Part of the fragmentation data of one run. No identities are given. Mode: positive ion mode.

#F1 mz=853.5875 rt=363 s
101.0598 <3>
117.0893 <6>
133.0890 <4>
168.1123 <2>
227.1488 <3>
300.2876 <3>
369.2643 <3>
385.1789 <4>
479.7956 <3>
483.3065 <3>
493.2570 <3>
544.6240 <3>
554.2790 <3>
556.3339 <3>
611.2922 <3>
723.4280 <3>
747.6523 <3>
849.4530 <3>
849.6330 <4>
850.5629 <4>
851.3976 <5>
853.5914 <100>

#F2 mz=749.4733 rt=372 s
87.0429 <3>
89.0591 <16>
121.0643 <3>
133.0855 <19>
175.0967 <2>
177.1125 <14>
199.1253 <3>
221.1385 <5>
227.2012 <100>
228.2045 <19>
243.1543 <4>
247.2073 <5>
265.1661 <2>
291.2326 <5>
551.3013 <3>
729.4973 <6>
730.5031 <3>
738.4604 <3>
746.5268 <50>
746.9723 <35>
747.4777 <25>
747.5294 <24>

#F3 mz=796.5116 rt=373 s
89.0593 <2>
133.0856 <2>
227.2026 <2>
228.2049 <2>
595.3311 <2>
792.5613 <2>
793.4797 <8>
793.9803 <7>
794.4778 <3>
794.9830 <2>
796.5121 <100>

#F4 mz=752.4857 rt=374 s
133.0850 <2>
177.1120 <1>
227.2015 <2>
228.2062 <2>
551.3047 <3>
749.4486 <4>
749.9528 <4>
750.4534 <2>
752.4855 <100>

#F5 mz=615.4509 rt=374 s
89.0590 <6>
133.0856 <8>
177.1130 <4>
221.1384 <2>
227.2009 <100>
228.2044 <17>
229.2063 <1>
419.2250 <2>
597.4214 <19>
598.4261 <6>
615.4518 <19>

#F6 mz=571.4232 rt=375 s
89.0591 <5>
133.0853 <5>
177.1136 <3>
221.1388 <1>
227.2009 <100>
228.2041 <15>
229.2085 <1>
359.2814 <1>
375.1963 <1>
553.3948 <15>
554.3990 <5>
555.3983 <1>
571.4242 <10>

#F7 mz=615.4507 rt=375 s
89.0591 <4>
133.0853 <6>
177.1124 <4>
221.1384 <2>
227.2010 <100>
228.2045 <16>
229.2079 <1>
359.2803 <1>
419.2256 <1>
553.3935 <1>
597.4209 <20>
598.4252 <6>
599.4257 <1>
615.4506 <20>

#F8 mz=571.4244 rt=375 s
89.0594 <5>
133.0858 <5>
177.1116 <3>
227.2009 <100>
228.2043 <16>
229.2065 <2>
359.2782 <1>
553.3949 <17>
554.3976 <5>
555.4019 <1>
571.4241 <11>

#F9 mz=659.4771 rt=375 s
89.0591 <6>
133.0858 <6>
177.1117 <3>
221.1382 <1>
227.2009 <100>
228.2043 <16>
229.2059 <2>
271.2271 <1>
359.2783 <2>
463.2497 <1>
597.4207 <2>
641.4477 <12>
642.4519 <4>
643.4472 <1>
659.4778 <19>

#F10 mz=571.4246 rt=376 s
89.0592 <4>
133.0857 <4>
177.1117 <2>
221.1395 <1>
227.2010 <100>
228.2043 <15>
229.2081 <1>
553.3951 <16>
554.3978 <5>
555.4033 <1>
571.4254 <10>

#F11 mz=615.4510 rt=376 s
89.0591 <5>
133.0861 <6>
177.1115 <2>
227.2008 <100>
228.2042 <14>
229.2072 <2>
359.2807 <1>
419.2258 <1>
553.3969 <1>
597.4218 <14>
598.4246 <5>
599.4287 <1>
615.4510 <14>

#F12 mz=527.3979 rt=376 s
89.0592 <3>
133.0855 <3>
177.1123 <2>
227.2009 <100>
228.2042 <15>
229.2067 <2>
509.3690 <15>
510.3726 <4>
527.3991 <5>

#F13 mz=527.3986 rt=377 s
89.0594 <4>
133.0852 <4>
177.1122 <2>
227.2010 <100>
228.2041 <14>
229.2063 <2>
509.3683 <16>
510.3728 <4>
511.3712 <1>
527.3983 <5>

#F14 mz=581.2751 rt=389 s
187.1467 <2>
407.1994 <3>
419.1772 <3>
421.2110 <3>
435.2193 <3>
448.2247 <3>
449.2383 <6>
461.2896 <5>
470.1392 <2>
508.2452 <6>
509.2863 <2>
521.3079 <5>
522.2596 <4>
522.3108 <2>
537.2852 <100>
538.2907 <32>
539.2949 <7>
578.3297 <2>
578.3780 <3>
579.2642 <5>
579.3270 <3>
581.2775 <11>

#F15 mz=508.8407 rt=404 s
85.1003 <4>
89.0588 <10>
117.0888 <4>
121.1016 <5>
131.0678 <4>
133.0879 <9>
166.0920 <6>
177.1127 <7>
211.2080 <5>
227.1997 <18>
255.1934 <3>
255.2317 <100>
256.2356 <21>
257.2412 <3>
283.1775 <3>
293.2039 <3>
325.8486 <2>
377.2162 <2>
448.2822 <2>
500.8258 <4>
506.3162 <6>
507.2928 <17>

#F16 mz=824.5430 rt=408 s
255.2318 <3>
256.2372 <2>
595.3282 <2>
820.5946 <2>
821.5922 <2>
824.5439 <100>

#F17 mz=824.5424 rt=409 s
255.2331 <2>
256.2349 <3>
595.3311 <2>
820.5948 <3>
821.5964 <1>
824.5443 <100>

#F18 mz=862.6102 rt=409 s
89.0601 <9>
133.0869 <7>
177.1120 <6>
211.2069 <1>
253.2204 <2>
255.2314 <100>
256.2355 <15>
257.2418 <2>
264.1746 <1>
265.1511 <1>
299.2565 <2>
311.2163 <1>
323.2032 <1>
779.5123 <1>
801.5668 <1>
834.5054 <1>
845.6011 <3>
846.5912 <2>
854.9844 <2>
859.4364 <1>
859.5665 <2>
862.6099 <57>

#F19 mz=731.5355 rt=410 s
89.0588 <5>
133.0855 <6>
177.1134 <2>
255.2323 <100>
256.2361 <17>
257.2375 <2>
507.2763 <2>
713.5073 <7>
714.5101 <2>
731.5351 <16>

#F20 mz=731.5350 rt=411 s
89.0590 <5>
133.0860 <7>
177.1133 <3>
255.2324 <100>
256.2353 <17>
257.2377 <2>
507.2791 <2>
713.5049 <12>
714.5078 <5>
715.5126 <1>
731.5352 <33>

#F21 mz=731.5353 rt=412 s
89.0590 <4>
133.0856 <7>
177.1114 <3>
255.2322 <100>
256.2354 <17>
257.2369 <2>
507.2795 <1>
713.5038 <8>
714.5078 <3>
715.5107 <1>
731.5363 <21>

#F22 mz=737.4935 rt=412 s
735.4870 <100>
737.4938 <11>

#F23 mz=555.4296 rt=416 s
89.0590 <3>
133.0853 <3>
177.1134 <2>
255.2323 <100>
256.2356 <19>
257.2407 <2>
387.3081 <1>
537.3991 <18>
538.4036 <6>
552.2689 <3>
553.2762 <2>
553.3345 <2>
555.4330 <8>

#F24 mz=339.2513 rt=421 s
84.0817 <8>
95.0853 <8>
111.1173 <6>
143.0866 <6>
150.9672 <8>
151.1502 <7>
155.0832 <7>
187.0841 <6>
226.2493 <9>
254.2868 <5>
268.3108 <9>
277.1366 <7>
284.1797 <8>
296.2950 <4>
297.3225 <6>
323.3103 <7>
337.2550 <5>
337.3024 <5>
339.2500 <100>

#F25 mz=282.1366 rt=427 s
121.1020 <5>
193.0684 <5>
201.0891 <5>
214.0524 <5>
214.0998 <10>
215.1040 <4>
216.1105 <7>
219.9537 <5>
222.1172 <23>
231.1277 <5>
240.2246 <4>
241.1240 <65>
242.1250 <17>
243.1259 <13>
250.1238 <5>
252.1283 <100>
253.1335 <9>
259.1388 <7>
264.1246 <52>
270.1504 <5>
280.2744 <4>
282.1378 <91>

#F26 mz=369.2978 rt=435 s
93.0675 <5>
105.0661 <10>
125.1308 <6>
145.1009 <4>
173.1107 <6>
175.1506 <10>
183.1886 <6>
187.1494 <6>
201.1612 <5>
211.0447 <7>
215.1861 <7>
257.2161 <7>
289.1626 <4>
332.2202 <8>
350.3127 <4>
367.3251 <4>
369.2953 <100>

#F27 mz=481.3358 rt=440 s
83.0827 <2>
87.0418 <6>
89.0588 <18>
117.0900 <2>
131.0704 <3>
133.0854 <34>
137.1305 <2>
159.1037 <2>
175.0934 <3>
177.1115 <10>
178.1198 <2>
186.0923 <2>
239.2346 <6>
283.1212 <2>
283.2625 <100>
284.2685 <24>
285.2778 <6>
327.3011 <2>
362.7129 <3>
443.3498 <3>
479.3279 <7>
479.3764 <3>

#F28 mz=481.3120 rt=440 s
80.0541 <3>
83.0835 <2>
87.0452 <3>
89.0587 <20>
95.0859 <3>
102.0674 <2>
109.0966 <2>
133.0854 <24>
175.1008 <5>
177.1138 <15>
199.1252 <3>
221.1348 <3>
283.1724 <2>
283.2635 <100>
284.2654 <26>
285.2629 <4>
286.2738 <2>
320.1807 <2>
443.3546 <2>
478.3117 <4>
479.3335 <4>
481.3064 <92>

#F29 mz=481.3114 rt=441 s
80.0570 <1>
85.1003 <2>
89.0584 <10>
95.0850 <1>
97.1008 <2>
123.1127 <1>
131.0710 <2>
133.0864 <18>
134.0881 <3>
155.1016 <3>
177.1122 <11>
221.1356 <4>
239.2352 <2>
283.2632 <80>
284.2675 <19>
285.2727 <6>
307.2186 <1>
318.1924 <1>
351.2155 <1>
467.3266 <1>
479.3379 <2>
481.3064 <100>

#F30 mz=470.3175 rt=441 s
85.0980 <2>
95.0830 <2>
123.1172 <4>
133.0871 <6>
142.1669 <3>
144.0597 <4>
177.1185 <3>
188.1045 <3>
203.0895 <3>
210.1187 <4>
221.2333 <5>
239.2374 <15>
240.1610 <3>
256.0251 <3>
283.2635 <100>
284.2618 <10>
285.2722 <3>
377.2209 <4>
397.2647 <4>
407.1635 <3>
467.2717 <3>
470.3209 <21>

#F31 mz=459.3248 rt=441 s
81.0695 <4>
85.0989 <6>
87.0413 <7>
89.0583 <32>
109.1018 <10>
133.0855 <31>
134.0916 <3>
155.0132 <4>
161.1300 <3>
167.0710 <5>
177.1108 <31>
221.1398 <8>
239.2345 <4>
283.2260 <3>
283.2635 <100>
284.2649 <21>
307.2607 <4>
309.2021 <3>
327.1971 <3>
339.0512 <4>
441.3726 <5>
443.3558 <3>

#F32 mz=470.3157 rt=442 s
81.0688 <4>
85.1001 <3>
89.0595 <8>
95.0855 <3>
123.1165 <3>
124.0792 <3>
133.0847 <11>
166.0881 <3>
177.1112 <6>
232.1329 <3>
239.2370 <12>
283.2633 <100>
284.2656 <13>
285.2000 <3>
285.2730 <4>
377.2127 <3>
413.3447 <3>
438.2627 <2>
467.3777 <3>
468.3199 <3>
468.8123 <2>
470.3133 <21>

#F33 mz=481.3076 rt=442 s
89.0601 <7>
123.1150 <2>
125.1327 <2>
133.0850 <8>
137.1351 <2>
155.0933 <2>
155.1444 <2>
174.8281 <2>
210.1197 <2>
221.1424 <4>
221.2223 <2>
237.1796 <2>
239.2395 <4>
283.2641 <53>
284.2298 <2>
284.2686 <13>
319.2631 <2>
378.2277 <2>
391.0666 <2>
478.2986 <2>
479.3308 <8>
481.3090 <100>

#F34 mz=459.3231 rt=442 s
81.0691 <9>
85.0993 <4>
87.0401 <4>
89.0577 <28>
97.1021 <4>
133.0857 <34>
134.0859 <3>
155.0990 <9>
161.1201 <3>
175.0164 <3>
177.1126 <21>
199.1246 <3>
221.1384 <6>
239.2389 <4>
283.2621 <100>
284.2657 <14>
284.3206 <3>
307.2644 <4>
310.3132 <4>
340.2180 <4>
444.3616 <3>
457.3196 <4>

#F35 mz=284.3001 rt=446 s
85.1007 <47>
88.0719 <56>
139.1123 <61>
153.1654 <83>
163.1471 <100>
175.1460 <58>
243.0996 <78>
266.2880 <75>
279.9058 <53>

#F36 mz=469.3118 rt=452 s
85.0942 <4>
109.1017 <3>
139.0450 <2>
154.1718 <3>
227.2125 <3>
228.0429 <3>
239.1394 <4>
247.2092 <2>
266.2486 <2>
267.0431 <3>
283.2674 <6>
292.2297 <2>
297.2794 <2>
328.3026 <3>
355.1466 <3>
422.3582 <2>
433.1024 <3>
466.3543 <2>
466.5427 <5>
467.3201 <2>
467.5392 <4>
469.3160 <100>

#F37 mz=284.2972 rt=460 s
81.0734 <11>
107.0846 <7>
122.1073 <8>
135.1208 <14>
139.1100 <7>
143.1049 <6>
156.1334 <9>
163.1472 <4>
185.1535 <5>
191.1684 <7>
194.1610 <4>
197.1502 <4>
228.2337 <5>
247.2474 <7>
255.1396 <7>
259.8977 <5>
265.1791 <5>
265.2556 <5>
282.2856 <12>
284.2932 <100>

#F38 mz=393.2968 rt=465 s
86.0970 <7>
137.1317 <10>
149.0260 <8>
156.1068 <5>
177.1667 <6>
199.1455 <7>
245.1977 <11>
249.1510 <6>
255.0928 <8>
281.2305 <5>
283.1508 <6>
310.1771 <5>
318.0984 <6>
335.3533 <5>
352.3139 <6>
356.2604 <5>
368.1882 <6>
374.2249 <5>
375.8165 <5>
379.3086 <5>
391.2646 <9>
393.3007 <100>

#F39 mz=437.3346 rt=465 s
95.0837 <12>
98.9841 <100>
201.0924 <6>
210.1677 <9>
223.1621 <7>
267.1653 <12>
289.2152 <9>
294.1263 <5>
309.3320 <7>
309.7377 <6>
328.1409 <6>
329.2853 <6>
334.3328 <7>
347.2837 <6>
350.3502 <6>
351.2032 <7>
365.0747 <7>
375.3297 <6>
377.3102 <7>
382.2123 <8>
435.3061 <9>
435.3390 <6>

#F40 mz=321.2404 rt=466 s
97.0641 <4>
123.1196 <5>
135.1190 <5>
149.1075 <5>
152.0935 <6>
153.1235 <5>
196.1369 <4>
199.2086 <6>
229.0076 <4>
236.1133 <4>
245.2181 <6>
265.2525 <7>
283.2643 <10>
319.1787 <4>
319.2210 <18>
321.2431 <100>

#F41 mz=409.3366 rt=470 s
99.1139 <54>
109.1022 <41>
121.0977 <61>
149.0563 <38>
151.0749 <82>
151.1090 <49>
155.0076 <49>
163.1493 <38>
165.0835 <59>
173.1293 <64>
177.1316 <69>
179.1059 <100>
191.1095 <38>
233.1535 <38>
256.0901 <43>
256.2375 <66>
275.2318 <41>
282.2803 <52>
289.2977 <39>
317.2544 <62>
366.1920 <64>
393.3053 <38>

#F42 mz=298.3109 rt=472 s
95.0483 <5>
128.0567 <10>
161.1376 <8>
255.1602 <7>
256.2619 <31>
257.2580 <8>
279.2322 <5>
280.2982 <6>
282.3155 <20>
283.1780 <9>
296.2827 <19>
298.3131 <100>

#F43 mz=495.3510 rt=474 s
81.0695 <2>
85.0936 <1>
87.0423 <2>
89.0587 <18>
97.1026 <2>
107.0715 <1>
124.0803 <2>
133.0851 <31>
135.0923 <1>
155.0998 <3>
177.1118 <16>
199.1287 <3>
221.1412 <4>
227.2119 <1>
243.1537 <2>
265.1644 <5>
267.2707 <3>
311.2946 <100>
312.2975 <24>
313.3009 <4>
317.3185 <1>
493.3594 <2>

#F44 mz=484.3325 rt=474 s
81.0309 <8>
87.0419 <4>
89.0584 <5>
95.0835 <6>
97.0983 <3>
133.0835 <7>
134.0881 <5>
144.0793 <6>
166.0887 <6>
177.1144 <7>
188.1019 <5>
210.1160 <5>
232.1281 <4>
267.2685 <16>
311.2618 <5>
311.2949 <100>
312.2950 <16>
343.2563 <4>
351.2035 <5>
421.2382 <3>
439.2981 <3>
467.3683 <3>

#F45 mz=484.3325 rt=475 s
81.0691 <5>
83.0799 <5>
87.0434 <3>
89.0574 <12>
109.1026 <3>
117.0919 <4>
123.1167 <5>
127.1471 <4>
133.0875 <3>
166.0907 <4>
188.1118 <4>
232.1347 <3>
267.2716 <4>
311.2522 <4>
311.2939 <100>
312.2979 <19>
349.3058 <4>
437.2391 <3>
465.4038 <5>
481.3377 <8>
482.3539 <6>
482.3971 <3>

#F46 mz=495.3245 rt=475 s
87.0459 <2>
89.0586 <12>
90.0617 <3>
97.1025 <3>
98.9806 <3>
133.0872 <23>
168.1003 <2>
175.1032 <2>
177.1133 <9>
199.1209 <2>
221.1386 <3>
267.2664 <4>
277.2063 <2>
310.8748 <2>
311.2957 <93>
312.1064 <2>
312.2964 <16>
351.2007 <2>
371.2280 <2>
472.8519 <2>
493.3555 <4>
495.3246 <100>

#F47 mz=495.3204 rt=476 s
86.0612 <4>
95.0874 <5>
96.0771 <6>
100.0831 <4>
102.0537 <4>
121.1038 <5>
133.0856 <10>
155.0099 <8>
168.1108 <5>
171.0186 <4>
199.2315 <4>
218.1940 <4>
253.1326 <4>
258.7360 <5>
261.2261 <5>
267.2658 <6>
311.2962 <41>
317.3207 <4>
321.2314 <4>
358.2679 <4>
492.3425 <5>
495.3247 <100>

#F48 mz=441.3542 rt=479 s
86.1020 <10>
105.0436 <11>
121.1057 <9>
123.1160 <8>
125.1285 <8>
130.0842 <10>
151.1433 <9>
153.1602 <9>
165.1695 <9>
172.0108 <10>
177.1649 <14>
191.1826 <8>
239.0058 <11>
311.2574 <8>
311.2948 <29>
337.3459 <11>
338.3462 <12>
353.3379 <12>
390.4567 <11>
438.5078 <24>
439.3422 <14>
441.3601 <100>

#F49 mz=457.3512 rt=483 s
84.0792 <4>
85.1005 <5>
103.0361 <4>
109.1021 <5>
155.0948 <7>
199.1242 <7>
229.1928 <4>
272.0138 <4>
273.2510 <6>
285.2440 <17>
285.2714 <9>
311.2528 <5>
311.2963 <100>
312.2978 <23>
313.3020 <6>
345.2738 <6>
389.2589 <7>
395.3143 <4>
411.2747 <4>
414.3660 <5>
451.7565 <8>
457.3568 <80>

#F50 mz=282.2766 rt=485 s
91.0526 <100>
136.1180 <93>
142.1303 <76>
183.1628 <66>
190.8748 <72>
236.8718 <69>
242.2650 <59>
247.2428 <86>
248.2465 <83>
259.8978 <76>

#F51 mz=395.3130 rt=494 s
110.1068 <8>
111.1143 <10>
121.1030 <7>
123.1231 <12>
136.1146 <8>
138.1334 <7>
149.0999 <11>
189.0889 <19>
204.1165 <8>
211.2403 <7>
246.1578 <7>
251.1869 <11>
281.9277 <7>
287.1431 <7>
287.1814 <8>
350.3319 <9>
350.3652 <12>
370.2184 <13>
377.2824 <9>
381.3532 <7>
393.2152 <10>
395.3098 <100>

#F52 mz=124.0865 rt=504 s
84.0798 <7>
124.0866 <100>

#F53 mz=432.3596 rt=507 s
87.0472 <10>
98.9836 <100>
116.9968 <18>
145.1011 <9>
151.0723 <17>
152.0671 <11>
164.0813 <21>
165.0907 <10>
176.0856 <14>
189.0896 <16>
191.1063 <79>
192.1128 <19>
213.0101 <9>
229.0035 <10>
236.0637 <9>
260.1960 <10>
267.1717 <17>
325.3118 <25>
398.3182 <9>
430.3285 <10>
430.3911 <19>
432.3538 <50>

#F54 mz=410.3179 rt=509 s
95.0813 <4>
109.1010 <15>
119.0869 <6>
137.1274 <5>
149.1308 <6>
151.0774 <32>
152.0816 <10>
174.0707 <4>
177.0977 <5>
189.0904 <14>
190.1010 <4>
191.1084 <30>
203.1753 <4>
206.1290 <5>
218.1301 <6>
219.1394 <4>
273.1886 <5>
367.2585 <4>
372.9403 <4>
376.3003 <5>
408.3042 <6>
410.3193 <100>

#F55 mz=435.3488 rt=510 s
80.9715 <3>
96.0775 <5>
98.9835 <100>
99.0794 <5>
103.0712 <2>
107.0692 <3>
113.1314 <3>
116.9946 <15>
182.9776 <4>
194.9871 <5>
197.0086 <5>
253.0506 <4>
263.2698 <2>
267.1707 <7>
268.1650 <3>
285.1930 <4>
286.0865 <4>
376.3643 <6>
393.3043 <3>
415.7666 <3>
433.2313 <3>
433.2955 <9>

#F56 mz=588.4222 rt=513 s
81.0652 <11>
117.0895 <12>
123.9980 <14>
133.0878 <12>
135.1133 <9>
173.1530 <15>
175.1323 <13>
183.1838 <9>
185.0312 <9>
227.2016 <100>
233.1772 <14>
310.3047 <13>
332.9568 <9>
345.3466 <10>
346.3615 <12>
350.2498 <13>
352.2566 <28>
555.4173 <18>
585.3798 <14>
585.4384 <66>
586.0510 <13>
586.4471 <54>

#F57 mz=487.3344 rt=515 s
136.0533 <10>
147.0437 <8>
149.0170 <12>
157.0681 <9>
165.9823 <10>
173.0202 <10>
223.1169 <8>
263.0822 <19>
309.2470 <10>
313.2684 <11>
319.1435 <32>
374.0454 <10>
375.2072 <100>
376.2011 <22>
377.2664 <9>
394.3224 <10>
431.2776 <45>
432.2774 <28>
432.3437 <12>
484.3157 <12>
485.3132 <11>
487.3415 <71>

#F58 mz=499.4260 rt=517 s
83.0892 <7>
107.0831 <5>
124.1136 <6>
132.0852 <6>
160.0761 <100>
161.0766 <15>
171.1124 <5>
177.1038 <16>
183.0279 <5>
201.1628 <7>
210.2177 <18>
263.2167 <6>
277.1223 <7>
283.2549 <6>
317.3074 <5>
482.4608 <25>
483.3443 <5>
483.4615 <7>
497.3846 <92>
497.4471 <8>
497.5956 <5>
499.4296 <52>

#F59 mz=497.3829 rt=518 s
85.0984 <7>
98.9875 <4>
101.0589 <4>
112.1247 <2>
160.0772 <3>
169.1253 <3>
185.1161 <3>
187.1079 <3>
201.0704 <3>
205.1212 <3>
215.0683 <3>
215.1644 <4>
228.2358 <3>
267.1822 <3>
319.3326 <2>
332.2728 <3>
383.3475 <3>
453.3462 <3>
494.5720 <16>
495.4555 <2>
495.5772 <9>
497.3802 <100>

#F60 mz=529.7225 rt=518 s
87.0420 <7>
99.0803 <21>
108.0846 <15>
115.0757 <8>
117.0902 <90>
118.0937 <22>
135.1146 <9>
137.1103 <12>
138.1348 <6>
146.1125 <23>
166.1290 <12>
175.1330 <100>
176.1353 <6>
227.1976 <15>
233.1337 <8>
233.1767 <35>
234.1800 <9>
291.2158 <11>
339.3275 <16>
438.3545 <6>
512.4119 <6>
527.3986 <15>

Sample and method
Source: Homo sapiens
Instrument: maXis impact HD
Method: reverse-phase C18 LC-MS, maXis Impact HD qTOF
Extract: 90% ethanol-water
Material: stool (fecal swab)
Title: American Gut Phase 1 - Metabolomics
